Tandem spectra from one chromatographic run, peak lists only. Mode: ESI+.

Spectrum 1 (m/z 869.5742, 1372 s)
429.207 125
430.213 102
431.222 60
443.223 56
444.230 214
445.200 50
445.237 227
446.242 89
457.202 41
458.208 57
458.246 80
459.217 203
459.253 223
460.222 117
460.257 81
461.231 54
472.225 140
473.232 321
474.238 231
475.245 89
485.233 53
486.239 49
487.249 999
488.252 377
489.228 108
489.256 65
490.234 54
503.207 47
503.243 88
517.222 49
531.238 240
532.243 133
533.250 53
591.260 392
592.263 137
593.272 59

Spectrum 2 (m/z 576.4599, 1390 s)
334.235 43
576.460 999

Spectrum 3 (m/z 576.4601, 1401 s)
334.235 35
576.459 999

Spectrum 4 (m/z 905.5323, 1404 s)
90.977 118
158.965 60
226.952 149
362.927 134
430.914 161
431.221 52
443.190 68
457.203 43
458.212 65
459.218 141
460.224 75
465.148 49
467.200 58
479.163 201
480.169 99
481.173 61
493.180 149
494.185 212
495.191 159
496.186 65
539.186 83
567.216 214
568.218 72
569.210 61
626.228 111
627.237 999
628.240 358
629.237 300
630.237 101
905.535 278

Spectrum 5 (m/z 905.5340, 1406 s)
90.977 133
158.964 49
226.952 121
362.927 128
430.914 139
443.186 42
445.200 38
459.218 141
460.223 85
465.150 47
479.163 167
480.167 54
481.171 68
493.180 175
494.186 193
495.193 133
496.187 56
539.185 66
567.215 205
568.217 50
569.214 64
626.231 121
627.237 999
628.240 421
629.235 343
630.237 109
903.566 48
905.536 210

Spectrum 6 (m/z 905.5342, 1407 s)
90.977 74
158.964 43
226.952 88
362.927 118
430.914 159
431.224 52
444.229 32
445.201 45
457.203 43
458.209 70
459.218 177
460.223 73
461.230 33
467.198 56
479.164 130
480.170 129
481.169 55
493.180 187
494.185 238
495.192 151
496.186 84
497.189 35
507.197 41
539.184 71
567.215 208
568.218 76
569.215 73
626.229 99
627.237 999
628.240 371
629.236 310
630.235 101
905.535 211

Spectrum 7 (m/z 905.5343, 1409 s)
90.977 93
158.964 40
226.952 70
362.927 95
430.915 98
431.223 36
443.186 29
444.192 26
445.202 30
457.204 32
458.210 46
459.218 169
460.223 77
465.149 56
466.153 24
467.201 60
479.164 147
480.168 88
481.162 61
481.176 70
493.179 182
494.187 215
495.191 101
496.195 59
497.190 47
507.194 32
539.184 59
567.216 181
568.220 67
569.217 40
626.228 87
627.237 999
628.239 391
629.235 316
630.236 97
905.534 230

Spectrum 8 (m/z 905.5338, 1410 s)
90.977 71
158.964 27
226.952 75
362.927 75
430.914 80
431.221 45
443.187 26
445.201 40
445.239 25
457.202 38
458.210 39
459.218 119
460.222 63
465.147 48
466.153 24
467.199 42
479.163 160
480.169 81
481.161 55
482.167 34
493.179 162
494.186 229
495.193 123
496.193 59
497.186 36
507.194 42
539.184 48
567.216 205
568.219 66
569.215 75
626.230 91
627.237 999
628.240 365
629.236 302
630.237 87
905.534 192

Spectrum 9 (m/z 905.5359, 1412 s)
90.977 55
226.951 77
362.926 82
430.914 81
431.221 36
432.230 26
443.187 26
444.191 25
445.202 28
457.200 26
458.209 43
459.218 163
460.223 69
465.147 48
467.199 38
479.163 164
480.168 96
481.163 60
481.177 68
482.164 28
493.177 170
494.186 173
495.191 166
496.182 57
497.190 35
507.192 40
539.183 79
567.216 211
568.219 73
569.213 64
626.229 86
627.236 999
628.239 395
629.235 344
630.237 100
905.533 223

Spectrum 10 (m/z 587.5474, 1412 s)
587.548 999

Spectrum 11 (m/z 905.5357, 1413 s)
90.977 59
158.964 27
226.952 58
362.927 75
430.914 71
444.193 34
445.202 25
457.202 31
458.210 58
459.218 165
460.223 92
461.229 23
465.147 40
466.149 23
467.198 47
479.163 152
480.167 97
481.166 62
482.168 27
493.178 199
494.185 232
495.190 157
496.185 74
497.194 38
507.195 45
539.184 67
540.186 25
567.215 200
568.218 64
569.213 64
626.228 95
627.236 999
628.240 404
629.235 343
630.237 84
905.534 219

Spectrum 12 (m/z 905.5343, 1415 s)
90.977 50
226.951 48
362.927 61
430.914 60
431.222 29
443.185 28
445.201 29
458.209 33
459.216 119
460.222 63
461.230 23
465.148 49
466.153 26
467.148 24
467.198 36
468.203 26
479.162 137
480.168 86
481.164 63
482.168 26
493.178 174
494.184 201
495.191 139
496.186 70
497.189 39
507.193 41
539.183 52
567.215 173
568.218 76
569.213 57
626.228 91
627.236 999
628.239 377
629.235 319
630.236 92
905.532 171

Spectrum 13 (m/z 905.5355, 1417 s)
90.977 38
226.951 33
362.927 45
430.914 44
431.223 30
443.188 19
444.192 23
445.201 23
457.201 25
458.210 41
459.218 103
460.223 62
465.148 37
466.153 26
467.198 42
479.162 162
480.168 71
481.165 56
482.165 27
493.178 153
494.186 189
495.191 144
496.186 60
497.190 49
507.195 45
539.184 48
540.187 23
567.215 166
568.219 65
569.214 56
626.228 102
627.236 999
628.239 376
629.235 345
630.236 76
905.533 187

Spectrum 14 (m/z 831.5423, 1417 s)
431.185 126
432.191 77
433.239 110
434.241 57
445.202 138
446.209 107
447.215 63
459.218 97
460.226 145
461.231 185
462.235 61
505.225 85
533.257 54
831.541 999

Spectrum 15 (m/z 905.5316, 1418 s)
90.977 49
226.951 39
362.927 29
430.914 36
431.223 28
443.185 29
445.202 30
457.201 26
458.210 45
459.217 109
460.223 76
461.229 29
465.147 39
466.153 29
467.199 38
479.163 144
480.168 80
481.172 66
482.168 27
493.178 162
494.186 206
495.191 136
496.185 66
497.192 33
507.196 41
539.183 80
541.181 26
567.215 189
568.219 78
569.214 53
626.228 104
627.236 999
628.239 395
629.235 337
630.237 76
905.534 189

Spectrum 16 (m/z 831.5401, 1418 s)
417.209 59
431.187 134
432.192 84
433.201 51
433.238 184
434.242 96
445.201 199
446.208 120
447.217 120
459.219 135
460.225 183
461.231 150
473.232 49
505.221 75
506.227 49
533.253 76
831.540 999

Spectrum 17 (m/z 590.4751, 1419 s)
348.252 33
588.550 242
590.475 999

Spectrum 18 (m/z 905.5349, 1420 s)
90.977 40
226.951 36
362.926 33
430.915 37
431.222 28
443.185 39
444.192 24
458.208 37
459.218 125
460.223 67
461.228 24
465.148 44
466.153 23
467.198 44
479.163 179
480.169 107
481.164 58
482.167 29
493.178 179
494.185 217
495.191 155
496.185 80
497.191 41
507.195 43
539.183 62
540.187 28
541.179 23
567.215 191
568.217 64
569.214 65
626.227 107
627.236 999
628.238 397
629.235 368
630.237 94
905.533 195

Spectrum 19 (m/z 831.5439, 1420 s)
431.187 103
432.190 74
433.237 104
434.242 57
445.201 126
446.207 76
447.218 88
459.216 79
460.224 209
461.232 150
462.235 64
505.222 52
533.256 62
831.540 999

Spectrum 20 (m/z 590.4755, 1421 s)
348.252 25
588.552 133
590.475 999

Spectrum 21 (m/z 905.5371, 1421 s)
90.977 42
226.951 25
362.928 24
415.190 24
429.208 24
430.913 32
431.223 34
443.185 37
445.202 29
458.208 30
459.218 158
460.224 72
465.148 44
466.152 27
467.199 46
479.163 176
480.168 110
481.165 57
482.169 34
493.180 184
494.186 260
495.192 158
496.186 73
497.192 34
507.194 36
539.184 64
553.197 27
567.216 225
568.218 69
569.214 68
626.230 86
627.237 999
628.240 389
629.236 335
630.238 85
905.534 182

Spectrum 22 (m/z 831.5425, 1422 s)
417.208 59
431.187 93
432.193 53
433.238 146
434.246 71
445.202 160
446.210 143
447.217 108
459.217 80
460.225 151
461.232 178
462.237 60
473.234 59
505.225 47
533.254 65
831.542 999

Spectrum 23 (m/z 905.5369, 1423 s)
429.170 20
429.206 23
430.915 31
431.221 35
443.186 34
444.191 28
458.209 34
459.217 127
460.224 67
461.228 25
465.147 51
466.153 25
467.199 48
468.201 20
479.163 159
480.168 91
481.174 59
482.167 21
493.179 160
494.186 213
495.191 144
496.185 81
497.190 42
507.194 40
509.195 21
539.183 58
541.182 27
567.215 201
568.218 59
569.214 67
626.230 115
627.237 999
628.240 410
629.236 330
630.237 99
905.534 187

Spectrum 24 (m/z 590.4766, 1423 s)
348.250 34
588.554 204
590.476 999

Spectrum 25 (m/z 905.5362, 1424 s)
90.977 25
226.952 29
362.926 26
430.914 29
431.222 37
443.186 29
444.192 27
445.201 38
457.202 28
458.209 45
459.217 129
460.223 80
465.146 40
467.198 50
468.203 23
479.163 182
480.168 95
481.169 66
482.167 26
493.179 167
494.185 214
495.190 160
496.186 73
497.190 37
507.194 41
539.184 64
567.215 196
568.218 60
569.214 63
626.229 94
627.237 999
628.239 381
629.235 344
630.237 112
841.630 28
905.533 203

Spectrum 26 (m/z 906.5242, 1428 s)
90.977 37
362.926 23
431.222 38
443.187 31
445.201 30
457.202 24
458.209 31
459.217 128
460.224 63
465.146 44
467.198 46
479.163 170
480.168 89
481.163 79
482.171 29
493.178 159
494.186 192
495.190 123
496.185 74
497.190 47
507.195 40
539.184 60
540.189 26
541.181 23
567.215 168
568.218 76
569.214 57
570.217 33
626.227 114
627.236 999
628.238 414
629.234 395
630.237 125
631.239 30
841.631 48
906.536 123

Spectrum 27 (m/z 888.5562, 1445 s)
405.207 55
420.230 69
421.237 105
430.216 55
433.238 48
447.181 47
447.217 65
449.233 57
457.239 49
459.217 60
460.224 77
461.197 151
461.232 54
462.204 105
463.210 55
473.197 48
475.213 239
476.219 215
477.226 160
478.231 54
485.232 51
487.212 53
488.220 120
489.228 130
499.213 48
503.244 426
504.247 170
521.254 81
531.239 58
549.249 68
591.260 205
592.263 92
608.262 202
609.270 999
610.273 400
611.277 89

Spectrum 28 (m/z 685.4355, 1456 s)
684.634 40
685.436 999
685.646 40

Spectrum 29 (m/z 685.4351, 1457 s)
683.626 11
685.435 999

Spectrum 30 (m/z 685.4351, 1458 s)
683.634 7
685.436 999

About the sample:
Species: Pseudo-nitzschia multistriata
Acquired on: Bruker Daltonics maXis series
Preparation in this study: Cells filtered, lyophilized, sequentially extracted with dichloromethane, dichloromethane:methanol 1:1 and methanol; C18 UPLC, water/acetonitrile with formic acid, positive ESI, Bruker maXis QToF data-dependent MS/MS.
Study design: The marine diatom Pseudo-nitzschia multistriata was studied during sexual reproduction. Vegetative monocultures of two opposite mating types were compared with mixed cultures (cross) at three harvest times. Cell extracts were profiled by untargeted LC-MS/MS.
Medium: artificial sea water
Material: cell pellet endo-metabolites
Data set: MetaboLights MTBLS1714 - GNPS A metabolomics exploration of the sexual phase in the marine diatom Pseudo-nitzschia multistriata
